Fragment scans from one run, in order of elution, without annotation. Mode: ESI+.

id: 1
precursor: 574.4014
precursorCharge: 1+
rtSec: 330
ms2:
  94.1244: 159
  305.9224: 142
  311.9841: 143
  318.8565: 167
  331.8950: 155
  349.3488: 137
  407.7890: 1000
  410.0835: 154
  417.7848: 254
  499.1003: 169
  551.5461: 143

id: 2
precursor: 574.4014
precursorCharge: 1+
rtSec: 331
ms2:
  368.9743: 101
  431.0747: 106
  446.1994: 116
  487.2795: 304
  489.0876: 147
  500.2690: 97
  511.1217: 184
  512.3267: 142
  515.1398: 129
  515.9707: 110
  538.1866: 140
  555.4542: 459
  556.3574: 604
  557.3339: 1000

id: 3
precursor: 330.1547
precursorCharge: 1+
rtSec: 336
ms2:
  124.1217: 58
  145.0390: 44
  186.0591: 312
  207.0474: 1000
  258.3018: 65
  268.1934: 506
  269.3035: 166
  270.2749: 56
  271.1299: 48
  272.1986: 186
  294.9535: 70
  302.6720: 55
  312.2391: 188
  313.2897: 198

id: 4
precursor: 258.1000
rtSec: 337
ms2:
  119.1218: 65
  139.1161: 67
  156.1192: 61
  171.2180: 121
  198.0371: 88
  211.1451: 169
  212.0143: 104
  213.2619: 69
  221.2666: 96
  226.1109: 148
  230.0677: 106
  240.2010: 884
  241.1217: 1000
  241.8488: 95

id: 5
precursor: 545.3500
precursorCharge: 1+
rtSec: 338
ms2:
  305.1660: 217
  357.1413: 425
  371.2207: 228
  394.2343: 279
  417.1000: 213
  460.2768: 290
  463.4452: 153
  474.1674: 193
  484.3201: 159
  485.2135: 441
  487.0930: 177
  505.2567: 251
  527.1002: 1000
  528.0845: 310

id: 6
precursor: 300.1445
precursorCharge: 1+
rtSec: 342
ms2:
  167.2095: 304
  168.0381: 334
  200.1645: 259
  201.1020: 159
  212.2327: 196
  229.2015: 181
  230.2334: 293
  240.1081: 539
  241.0864: 196
  265.2810: 161
  270.1281: 179
  273.1268: 169
  282.2050: 1000
  283.1477: 719

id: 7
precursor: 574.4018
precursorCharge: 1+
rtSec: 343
ms2:
  140.8208: 169
  177.8263: 156
  241.7485: 216
  262.7105: 169
  289.7672: 202
  292.9243: 199
  375.1730: 254
  407.7904: 1000
  417.7870: 333
  455.1855: 274
  479.0862: 194

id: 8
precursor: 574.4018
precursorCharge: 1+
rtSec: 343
ms2:
  385.0612: 146
  455.0952: 170
  477.3795: 146
  487.0805: 399
  489.1160: 217
  511.1899: 182
  514.1783: 176
  517.1642: 150
  530.2014: 203
  538.5402: 272
  541.4207: 171
  555.6919: 501
  556.3544: 1000
  557.3785: 886

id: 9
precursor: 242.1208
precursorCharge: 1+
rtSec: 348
ms2:
  98.0816: 118
  123.1414: 47
  125.0313: 110
  138.0452: 44
  156.2051: 96
  165.1165: 69
  173.2120: 41
  182.2243: 335
  182.9640: 168
  186.9772: 146
  207.1661: 114
  215.2030: 101
  224.1375: 1000
  225.1938: 209

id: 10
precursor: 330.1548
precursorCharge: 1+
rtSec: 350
ms2:
  186.1474: 139
  207.0938: 560
  244.9728: 35
  256.0714: 30
  258.0908: 72
  268.1999: 237
  269.2391: 78
  270.1760: 34
  272.1413: 35
  311.2581: 53
  312.2758: 68
  313.1763: 1000

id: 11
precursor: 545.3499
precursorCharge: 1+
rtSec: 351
ms2:
  185.1023: 469
  358.8889: 378
  424.4249: 281
  425.4678: 296
  457.2069: 232
  469.4962: 330
  484.8014: 248
  485.4077: 281
  509.1412: 433
  516.1890: 281
  525.5389: 394
  526.3641: 539
  527.3073: 566
  528.3157: 1000

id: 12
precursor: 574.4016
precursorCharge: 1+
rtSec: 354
ms2:
  252.8505: 450
  370.3658: 423
  378.9659: 355
  455.1873: 1000
  493.8639: 519

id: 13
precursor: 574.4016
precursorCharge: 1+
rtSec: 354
ms2:
  274.1312: 117
  420.6588: 198
  439.1332: 110
  451.3903: 186
  452.4058: 140
  455.2109: 199
  486.0137: 139
  487.9198: 116
  489.0648: 204
  515.2168: 226
  538.3596: 142
  555.3944: 371
  556.3899: 1000
  557.3448: 893

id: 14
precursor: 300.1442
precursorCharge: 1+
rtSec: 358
ms2:
  128.9994: 130
  148.1486: 167
  156.0003: 133
  168.0919: 264
  168.9610: 153
  170.2063: 210
  232.0381: 198
  238.0619: 177
  240.1256: 365
  264.2577: 268
  269.1744: 145
  271.8060: 149
  282.1898: 991
  283.1575: 1000

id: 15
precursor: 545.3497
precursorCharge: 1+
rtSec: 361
ms2:
  193.1563: 61
  267.2914: 171
  339.2226: 62
  349.3447: 82
  408.3282: 117
  412.3677: 214
  427.3607: 142
  471.2788: 65
  482.4278: 103
  487.3156: 521
  526.3651: 377
  527.3710: 1000
  528.4344: 82
  537.4341: 222

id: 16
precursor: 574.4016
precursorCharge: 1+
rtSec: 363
ms2:
  211.0822: 189
  431.2806: 134
  455.3616: 110
  475.0673: 86
  481.8239: 140
  487.2770: 306
  499.2653: 101
  537.2557: 127
  539.4411: 180
  546.7242: 156
  555.3863: 334
  556.5253: 1000
  557.4305: 119
  565.4343: 205

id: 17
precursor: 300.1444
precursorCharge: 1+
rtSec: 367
ms2:
  167.9956: 83
  240.2716: 175
  241.1360: 83
  254.1363: 241
  255.2888: 96
  258.0896: 223
  259.1145: 112
  269.1358: 127
  276.3463: 78
  282.1707: 732
  283.1445: 1000
  284.0774: 94
  291.7095: 116
  300.1426: 191

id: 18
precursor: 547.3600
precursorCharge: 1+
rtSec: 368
ms2:
  284.1974: 72
  411.1674: 68
  417.0900: 88
  449.0383: 89
  475.3958: 96
  479.0678: 137
  487.3014: 173
  488.1682: 127
  489.1791: 235
  490.2113: 89
  511.3657: 322
  528.7029: 126
  529.5405: 962
  530.3112: 1000

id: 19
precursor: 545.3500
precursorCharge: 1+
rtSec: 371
ms2:
  184.1224: 304
  357.1498: 79
  358.2987: 48
  397.2663: 53
  425.3834: 57
  484.3607: 165
  485.2736: 62
  486.1524: 87
  487.1100: 132
  489.1475: 44
  491.6909: 52
  509.2388: 130
  527.4283: 1000
  536.7573: 96

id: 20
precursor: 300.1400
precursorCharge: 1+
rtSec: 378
ms2:
  106.0840: 208
  127.0872: 248
  168.1776: 148
  170.2049: 169
  180.8942: 158
  194.0936: 253
  207.0412: 144
  212.0468: 131
  240.0698: 258
  254.0453: 171
  273.2801: 186
  281.2517: 260
  282.2480: 966
  283.1660: 1000

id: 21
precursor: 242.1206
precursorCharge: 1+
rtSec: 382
ms2:
  80.9162: 105
  125.0614: 109
  142.9550: 121
  154.1455: 132
  169.1206: 134
  180.9947: 142
  182.0571: 562
  183.0479: 122
  186.1118: 157
  200.0235: 158
  200.8991: 147
  208.1160: 106
  224.1026: 1000
  225.0715: 316

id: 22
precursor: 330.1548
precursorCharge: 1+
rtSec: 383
ms2:
  145.1274: 113
  185.9969: 411
  188.0739: 63
  207.0792: 1000
  254.1386: 93
  258.1221: 83
  268.2028: 984
  269.1745: 297
  270.1852: 71
  272.1318: 105
  295.2694: 102
  311.3461: 101
  312.2035: 205
  313.2032: 506

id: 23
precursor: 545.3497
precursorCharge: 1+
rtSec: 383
ms2:
  104.1069: 49
  184.0734: 1000
  185.0771: 195

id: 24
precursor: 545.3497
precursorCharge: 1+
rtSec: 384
ms2:
  184.0482: 782
  185.0054: 183
  485.2226: 33
  526.3889: 48
  527.3009: 1000

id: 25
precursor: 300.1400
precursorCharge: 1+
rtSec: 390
ms2:
  108.9791: 92
  131.0126: 81
  191.7870: 71
  199.1847: 148
  200.1425: 214
  204.2046: 128
  209.9780: 60
  254.1556: 362
  255.8130: 136
  264.1377: 65
  275.7804: 69
  282.2054: 705
  283.1157: 1000
  284.0191: 674

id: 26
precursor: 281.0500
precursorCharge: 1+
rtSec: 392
ms2:
  123.0424: 125
  151.0860: 173
  193.1572: 108
  197.0539: 98
  199.1147: 78
  205.2285: 77
  206.1756: 331
  207.1102: 254
  225.1719: 123
  238.9717: 78
  245.1512: 283
  245.7865: 71
  253.1050: 123
  263.1993: 1000

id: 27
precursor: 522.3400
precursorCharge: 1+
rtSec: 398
ms2:
  104.1069: 37
  184.0734: 1000
  185.0771: 385
  186.0778: 277
  458.4073: 75
  468.3936: 38
  486.4022: 42
  504.3363: 42

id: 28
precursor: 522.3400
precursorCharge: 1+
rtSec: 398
ms2:
  184.0106: 804
  184.9795: 369
  185.9921: 232
  457.3994: 56
  458.4568: 39
  467.3277: 50
  468.3179: 35
  485.3997: 74
  486.3466: 63
  502.2879: 38
  503.3343: 161
  504.2745: 1000

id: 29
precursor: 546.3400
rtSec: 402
ms2:
  104.1068: 429
  105.1101: 133
  167.9801: 33
  184.0733: 1000
  185.0770: 338
  186.0777: 223
  485.2040: 34
  528.3356: 125
  546.3463: 453

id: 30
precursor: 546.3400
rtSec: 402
ms2:
  183.9563: 381
  184.9539: 118
  185.9875: 45
  526.2989: 36
  527.2572: 1000
  528.2307: 914
  529.2545: 201

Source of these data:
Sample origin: Homo sapiens
Mass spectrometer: LTQ Velos ETD
Clinical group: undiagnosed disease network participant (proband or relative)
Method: LC-MS/MS lipidomics, positive mode
Material: blood plasma
Data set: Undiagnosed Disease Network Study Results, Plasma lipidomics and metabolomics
